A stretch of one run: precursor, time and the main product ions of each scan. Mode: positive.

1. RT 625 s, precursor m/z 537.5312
       m/z   相対強度 [%]
  281.2924         20
  282.2753        100
  283.2797         18
  299.2995          7
  300.3154          4

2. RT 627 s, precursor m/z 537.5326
       m/z   相対強度 [%]
  281.2933         15
  282.2777        100
  283.2812         21
  284.2829          2
  299.3044         14
  300.3065          4

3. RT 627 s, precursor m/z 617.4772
       m/z   相対強度 [%]
   98.9195          4
  158.9751          5
  190.0462          5
  219.0031          6
  226.9434          5
  271.0918          5
  283.1255          4
  312.8479          5
  319.2271          4
  347.2031          4
  380.9393          5
  415.2978          4
  463.3130          4
  559.5214        100
  560.5155         25
  561.5150         10
  615.2776          4
  615.5828         10

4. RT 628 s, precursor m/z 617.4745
       m/z   相対強度 [%]
  148.9443          6
  160.0300          4
  161.0246          4
  176.0560          5
  183.0643          4
  225.9956          5
  231.0677          6
  232.9876          4
  236.0772          6
  257.0953          5
  352.7379          4
  358.2352          5
  479.2419          5
  540.0176          5
  559.4316          5
  559.5158        100
  560.5210         23
  615.5839         12

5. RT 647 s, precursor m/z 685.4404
       m/z   相対強度 [%]
  162.9919          7
  176.0638          5
  184.8961          9
  205.0473          7
  218.9121          5
  223.0927          8
  226.9641          6
  254.1420          6
  279.1608          6
  323.1689         11
  346.7736          6
  365.2782          7
  395.1878          7
  401.1295          7
  429.3788          6
  519.2664          6
  559.5087          8
  685.4335        100

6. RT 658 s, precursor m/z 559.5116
       m/z   相対強度 [%]
  131.0452          6
  135.0010          6
  158.9631         21
  176.0658          7
  184.9807          6
  226.9530          7
  230.1041          5
  239.0749          7
  245.0732          7
  256.9710          6
  267.1214          6
  279.0857          7
  279.1495          9
  284.9816          6
  323.1553          8
  472.2102          6
  491.0968          7
  559.5139        100

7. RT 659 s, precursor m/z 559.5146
       m/z   相対強度 [%]
  120.0153          6
  124.0884          5
  157.0127          5
  158.9661          6
  162.0531          5
  184.8857          7
  184.9818          6
  188.0351          5
  189.0509          5
  215.1024          5
  216.9194         11
  226.9528          8
  228.0089          5
  257.0464          6
  354.9123          6
  422.9900          5
  425.1515          5
  559.5169        100

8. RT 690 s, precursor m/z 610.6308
       m/z   相対強度 [%]
  158.9621         15
  205.0400          7
  281.2915         13
  282.2782        100
  283.2811         20
  284.2949          6
  299.3089         30
  300.1354          5
  300.3119          7
  309.3011          6
  309.3216          9
  310.3084         77
  311.2369          5
  311.2789          8
  311.3126         28
  327.3384         34
  565.5740         13
  566.5677          9

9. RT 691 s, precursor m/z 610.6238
       m/z   相対強度 [%]
  135.0020          8
  158.9651          7
  205.0425          8
  236.9895          6
  281.2944         27
  282.2823         67
  283.2855         23
  299.3074         27
  300.3091         12
  309.3207         24
  310.3098        100
  311.3111         27
  312.3125          7
  327.3326         34
  328.3447          7
  565.5550         11
  565.5800         13
  566.5676          6

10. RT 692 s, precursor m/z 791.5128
       m/z   相対強度 [%]
  132.9843          4
  146.9749          4
  147.9894          4
  158.9628         42
  175.9330          4
  179.0643          4
  215.1247          5
  226.9510         30
  311.0027          5
  332.1629          4
  445.1386          4
  449.3505          4
  454.0898          5
  517.0300          4
  584.5204          4
  587.5466        100
  588.5452         28
  589.5563          9

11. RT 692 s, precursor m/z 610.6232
       m/z   相対強度 [%]
  162.0521          6
  197.0950          5
  265.9594          5
  281.2619          5
  281.2969         19
  282.2796        100
  283.2814         23
  299.3013         43
  300.3067         18
  309.3212         18
  310.2174          6
  310.3081         91
  311.3136         27
  321.0029          6
  327.3349         32
  367.1281          5
  547.5563          6
  565.5737         16

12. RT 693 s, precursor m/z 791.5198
       m/z   相対強度 [%]
  158.9628         49
  176.0703          6
  190.0404          7
  205.0444          6
  210.0889          6
  226.9487         35
  227.1230          5
  282.9880          7
  383.1996          6
  451.2034          6
  587.5436        100
  588.5501         24
  589.5549         14
  789.5779          6

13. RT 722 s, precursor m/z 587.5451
       m/z   相対強度 [%]
  118.9608          7
  123.0460          7
  125.0223          8
  145.0036          7
  175.0263         10
  197.9959          7
  215.0874          7
  216.9176          7
  224.9669          8
  237.1111          9
  245.0620          8
  266.9915          7
  345.2133          8
  465.8531          6
  518.9817          6
  584.2551          7
  585.3633          7
  587.5509        100

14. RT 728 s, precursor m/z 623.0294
       m/z   相対強度 [%]
  269.9266         10
  289.9385         14
  290.9267          9
  331.9501         10
  352.9541          8
  393.9765         14
  395.9616          7
  413.9776         15
  415.9739         18
  416.9587          9
  455.9857         26
  457.9854         11
  475.9943         21
  477.9850         34
  540.0037        100
  541.0049          9
  558.0178         38
  623.0302         70

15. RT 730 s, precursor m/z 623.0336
       m/z   相対強度 [%]
  184.8897         12
  216.9285         10
  287.9556          9
  289.9485         13
  311.9462         10
  331.9597         19
  351.9665         11
  393.9297         13
  393.9688         24
  395.9496          9
  415.9737         20
  455.9912         25
  475.9913         15
  477.9946         27
  540.0066         78
  541.0085         19
  558.0153         27
  623.0315        100

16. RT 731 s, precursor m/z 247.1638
       m/z   相対強度 [%]
  107.0637          8
  124.0881        100
  125.0917         15
  144.0636          6
  148.0821         19
  149.0753          8
  165.1165         17
  187.0868          7
  189.1111          8
  190.1196          6
  202.0981          8

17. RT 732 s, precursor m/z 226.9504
       m/z   相対強度 [%]
  100.1093          5
  111.1176          7
  114.1252          4
  115.0586          5
  118.8540          4
  130.1617          5
  138.1048          5
  145.0700          6
  170.1670          4
  184.1160          6
  184.2048        100
  185.2072         12
  187.0792          6
  189.1113          4
  225.1040          5

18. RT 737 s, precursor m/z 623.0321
       m/z   相対強度 [%]
  289.9438          7
  290.9308          7
  291.9319          6
  329.9543          6
  331.9521         15
  351.9586          7
  393.9701         20
  395.9619          6
  413.9753         10
  415.9685          8
  455.9860         16
  475.9966         11
  477.9896         33
  478.9835          6
  540.0017         95
  541.0032         12
  558.0132         28
  623.0298        100

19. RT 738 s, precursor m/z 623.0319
       m/z   相対強度 [%]
  269.9335          6
  289.9404          8
  291.9404          7
  311.9480          7
  331.9522         11
  351.9598          7
  393.9720         23
  413.9775         15
  415.9710         14
  455.9879         16
  457.9821          8
  475.9908         24
  477.9903         30
  540.0056        100
  541.0035         15
  558.0139         31
  559.0202          8
  623.0336         71

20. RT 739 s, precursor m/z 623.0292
       m/z   相対強度 [%]
  289.9409          7
  291.9393          7
  311.9445          7
  331.9523         14
  351.9573         10
  373.9611          6
  393.9708         26
  413.9720         12
  415.9734         15
  455.9878         23
  457.9805          9
  475.9927         26
  477.9883         35
  478.9895          7
  540.0060         97
  541.0114         16
  558.0165         34
  623.0340        100

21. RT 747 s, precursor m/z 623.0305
       m/z   相対強度 [%]
  287.9470          5
  289.9429          6
  290.9268          5
  331.9530         11
  351.9593          8
  353.9548          5
  393.9718         21
  413.9735         13
  415.9717         13
  455.9864         19
  457.9853          6
  475.9941         19
  477.9885         40
  540.0078        100
  541.0098         11
  558.0170         32
  559.0198          5
  623.0327         82

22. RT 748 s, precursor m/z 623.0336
       m/z   相対強度 [%]
  289.9421          6
  331.9547         14
  351.9621          8
  352.9479          5
  373.9670          7
  391.9803          5
  393.9710         21
  413.9769         13
  415.9745         13
  455.9882         18
  457.9836          7
  475.9933         22
  477.9901         38
  478.9833          6
  540.0081        100
  541.0125         14
  558.0181         32
  623.0349         85

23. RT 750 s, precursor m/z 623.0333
       m/z   相対強度 [%]
  269.9359          5
  287.9467          6
  289.9419          9
  331.9539         11
  351.9599          9
  393.9698         23
  395.9679          6
  413.9751         17
  415.9713         13
  455.9886         19
  457.9831          7
  475.9920         24
  477.9882         40
  478.9899          5
  540.0054        100
  541.0092         14
  558.0158         32
  623.0309         87

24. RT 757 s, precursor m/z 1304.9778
       m/z   相対強度 [%]
  622.0451          3
  683.9457         10
  685.9678          4
  701.8766          4
  701.9620        100
  702.9771          9
  703.9587         38
  704.9527          6
  705.9751          3
  711.9617          8
  713.9566          4
  724.9703          6
  726.9841          3
 1283.9171          2
 1304.9701         14

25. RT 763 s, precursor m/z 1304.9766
       m/z   相対強度 [%]
  248.8994          3
  282.8897          4
  622.0327          4
  623.0093          2
  683.9459         16
  685.9502          4
  701.9644        100
  702.9650         13
  703.8838          7
  703.9655         49
  704.9021          3
  704.9667          8
  711.9600          8
  713.9450          4
  724.9772          7
 1101.0433          3
 1252.2782          2
 1304.9943         15

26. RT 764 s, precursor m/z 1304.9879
       m/z   相対強度 [%]
  622.0225          3
  683.9526         18
  684.9519          2
  685.9482          6
  701.9614        100
  702.9656         14
  703.9625         49
  704.9583          5
  705.9879          3
  711.9637         10
  713.9425          4
  724.9869          3
  726.9789          2
 1281.1655          2
 1287.1201          2
 1291.2002          2
 1297.2067          3
 1304.9717         12

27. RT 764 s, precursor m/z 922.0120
       m/z   相対強度 [%]
  199.1260          4
  230.8892          4
  250.8584          4
  277.9174          4
  282.8879         13
  294.8862          4
  301.1418         11
  631.1710          4
  677.9816          6
  680.0065          5
  705.9882          9
  789.9875          5
  860.5686          4
  861.6791          5
  884.6265          4
  887.5023          4
  894.4540          4
  922.0168        100

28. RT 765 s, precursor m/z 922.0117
       m/z   相対強度 [%]
  244.8678          3
  248.8959          3
  254.8816          3
  264.9186          3
  266.9140          5
  280.8890          5
  282.8640          3
  288.8799          3
  295.9154          4
  301.1429         11
  622.0223          4
  702.4971          3
  721.9583          4
  739.9581          4
  777.0338          3
  873.3636          4
  902.3112          4
  922.0109        100

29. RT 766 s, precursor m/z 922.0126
       m/z   相対強度 [%]
  167.9907          4
  250.9452          3
  262.9296          3
  278.8956          3
  280.8945          4
  282.8800          5
  288.8874          5
  301.1328          3
  617.9720          3
  622.0261         11
  677.9763          7
  694.9496          5
  789.9967          3
  869.9886          3
  896.3608          3
  904.6532          3
  914.3672          3
  922.0212        100

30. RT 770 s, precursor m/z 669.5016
       m/z   相対強度 [%]
  144.0034          3
  168.9459          2
  246.8644          3
  254.8919          3
  282.8820          5
  319.9039          3
  328.3810          2
  331.9667          3
  395.9555          3
  478.9918          3
  521.3354          3
  540.0071         11
  542.0061          3
  558.0229          4
  602.0296          9
  622.0293        100
  623.0340         15
  624.0319          5

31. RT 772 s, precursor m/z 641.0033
       m/z   相対強度 [%]
  236.0004         22
  282.8853         17
  432.0076         18
  482.7461         26
  501.8707         18
  518.0090         30
  527.7708         20
  528.0256         18
  535.9971         18
  553.2919         22
  554.7894         21
  580.7302         19
  582.0204         25
  602.0115        100
  603.0192         39
  610.2808         20
  622.0382         35

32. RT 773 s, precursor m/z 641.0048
       m/z   相対強度 [%]
  101.0562         14
  258.9343         11
  443.8130         13
  491.8387         10
  516.8511         11
  518.0008         19
  575.7960         10
  591.9290         14
  595.6122         10
  602.0198        100
  603.0312         13
  640.9999         32

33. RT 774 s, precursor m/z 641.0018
       m/z   相対強度 [%]
  226.9113         13
  264.8733         10
  292.8741         11
  344.8668         12
  358.2020         18
  422.8400         11
  432.7242         12
  452.7084         10
  513.5355         14
  513.7054         12
  519.0025         18
  537.9995         15
  598.3895         12
  602.0248        100
  603.0160         15
  622.0328         37
  623.0358         19

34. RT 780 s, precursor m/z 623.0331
       m/z   相対強度 [%]
  269.9381          5
  289.9433          7
  329.9596          6
  331.9544         13
  351.9599         10
  353.9566          5
  373.9618          5
  393.9701         24
  413.9757         15
  415.9695         15
  455.9856         22
  457.9836          8
  475.9922         24
  477.9905         36
  540.0073        100
  541.0100         12
  558.0200         32
  623.0328         93

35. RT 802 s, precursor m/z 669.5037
       m/z   相対強度 [%]
  248.9133          5
  336.8894          3
  367.9716          3
  540.0079         11
  552.7396          3
  582.0088          4
  602.0179         16
  622.0295        100
  623.0379         13
  640.9846          4
  641.0141          5
  641.5250          3
  645.4747          6

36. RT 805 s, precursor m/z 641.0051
       m/z   相対強度 [%]
  120.9808          7
  201.9664          8
  254.8231          7
  290.9206          7
  310.9722          7
  320.9863          8
  328.9995          8
  352.9400          7
  455.9875         11
  517.9998         10
  520.0074         10
  539.9975         21
  577.9160          7
  579.8537          7
  582.0159         23
  602.0220        100
  603.0327         13
  615.9588          7

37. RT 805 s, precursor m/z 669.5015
       m/z   相対強度 [%]
  162.0969          2
  255.9557          2
  539.9991          4
  557.7038          2
  602.0129         13
  603.0399          3
  621.8749          3
  621.9663         11
  622.0226        100
  623.0255         17
  624.0357          4
  638.9784          3
  641.0198          4
  657.9872          3

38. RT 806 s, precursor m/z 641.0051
       m/z   相対強度 [%]
  224.9169          9
  227.9315          7
  299.9879          6
  307.9634          8
  441.9331          6
  455.9896          7
  539.9833         10
  562.0024         10
  582.0166         10
  602.0203        100
  603.0086         11
  637.9642          8

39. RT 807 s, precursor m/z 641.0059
       m/z   相対強度 [%]
  455.9845          8
  518.0056         10
  522.0029          8
  540.0111          9
  552.8740          8
  581.9952          7
  602.0172        100
  603.0231         36
  619.9341          7
  622.0222         12
  637.9217         11

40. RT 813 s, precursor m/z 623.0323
       m/z   相対強度 [%]
  287.9474          4
  289.9425          8
  291.9394          4
  331.9538         13
  333.9489          4
  351.9593         10
  393.9702         21
  395.9680          5
  413.9765         13
  415.9716         15
  455.9866         18
  457.9832          6
  475.9927         20
  477.9896         39
  540.0054        100
  541.0085         13
  558.0166         33
  623.0316         85

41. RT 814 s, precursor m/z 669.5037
       m/z   相対強度 [%]
  192.8820          3
  246.9215          3
  247.9289          4
  290.0067          3
  382.8551          3
  393.9890          6
  415.9707          6
  419.6979          4
  475.9967          4
  477.9784          4
  540.0039          7
  545.6842          3
  602.0218         16
  603.0186          4
  622.0289        100
  623.0367         18
  624.0297          3
  655.9490          4

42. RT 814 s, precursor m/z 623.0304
       m/z   相対強度 [%]
  289.9419          6
  331.9528         12
  351.9577         11
  353.9538          5
  391.9709          4
  393.9693         23
  395.9653          5
  413.9742         17
  415.9720         15
  455.9846         21
  457.9813          6
  475.9918         22
  477.9878         39
  478.9858          5
  540.0038        100
  541.0067         11
  558.0152         33
  623.0294         94

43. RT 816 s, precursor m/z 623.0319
       m/z   相対強度 [%]
  287.9465          5
  289.9413          8
  290.9266          5
  331.9511         13
  351.9584          9
  373.9629          5
  393.9685         26
  395.9630          5
  413.9753         14
  415.9711         15
  455.9841         19
  457.9807          8
  475.9921         24
  477.9868         39
  540.0042        100
  541.0068         12
  558.0146         35
  623.0296         92

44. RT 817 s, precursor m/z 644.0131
       m/z   相対強度 [%]
  173.9675          7
  188.0231          7
  247.9270          9
  272.9360          7
  327.9389          8
  389.8596          8
  413.9728          7
  435.9474          7
  517.9953         11
  540.0003          7
  542.0100         11
  563.0086          9
  579.9282          8
  582.0118         13
  601.9622         13
  602.0192        100
  603.0292          8
  644.0092         48

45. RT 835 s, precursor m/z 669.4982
       m/z   相対強度 [%]
  247.9436          7
  387.0806          6
  498.2195          6
  540.0043         13
  560.6956          6
  602.0164         24
  622.0315        100
  623.0206         19
  624.0228          8
  631.9399          6
  640.9763          6
  649.4683          6
  658.0083          8

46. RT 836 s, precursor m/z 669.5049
       m/z   相対強度 [%]
  170.9820          6
  246.9182          5
  248.9241          6
  412.8397          5
  476.0011          9
  539.9891         31
  590.8324          5
  602.0159         21
  621.9199          5
  622.0240        100
  623.0258         15
  624.0525          6

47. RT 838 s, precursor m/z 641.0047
       m/z   相対強度 [%]
  125.9895          7
  278.0031          7
  287.0951          7
  290.0076         12
  455.9700          8
  475.0453          7
  518.0031         12
  538.0013         14
  539.9927         13
  542.0045          8
  562.0159          8
  582.0284         21
  601.9117         11
  602.0322        100
  603.0365         13
  617.9320          7
  621.9977          7
  641.0107         34

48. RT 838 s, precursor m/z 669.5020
       m/z   相対強度 [%]
  206.9698          5
  218.9539          5
  221.0521          5
  225.9742          5
  308.9319          5
  370.0075          6
  437.8848          5
  475.9955          5
  494.0270          5
  521.9989          7
  540.0075         15
  541.9661          5
  602.0356         26
  621.9364          5
  622.0341        100
  622.9811          5
  623.0370         12
  624.0219         11

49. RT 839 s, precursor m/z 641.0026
       m/z   相対強度 [%]
  208.9718          7
  393.9733          6
  517.9952         12
  582.0139          8
  601.9326          7
  602.0231        100
  603.0339         27
  622.0078          6
  623.0281          8
  638.9780          5
  640.9997          8

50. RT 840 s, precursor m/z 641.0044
       m/z   相対強度 [%]
  455.9815          8
  518.9490          8
  521.9847          9
  538.0162         14
  539.9966         26
  542.0496          8
  582.0226         15
  601.9134         13
  601.9697         43
  602.0199        100
  603.0194         20
  619.9583          9
  622.0255          9
  640.9962         18

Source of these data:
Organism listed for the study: Coral
Acquired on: Q Exactive
Data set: Coral Organelles
Repository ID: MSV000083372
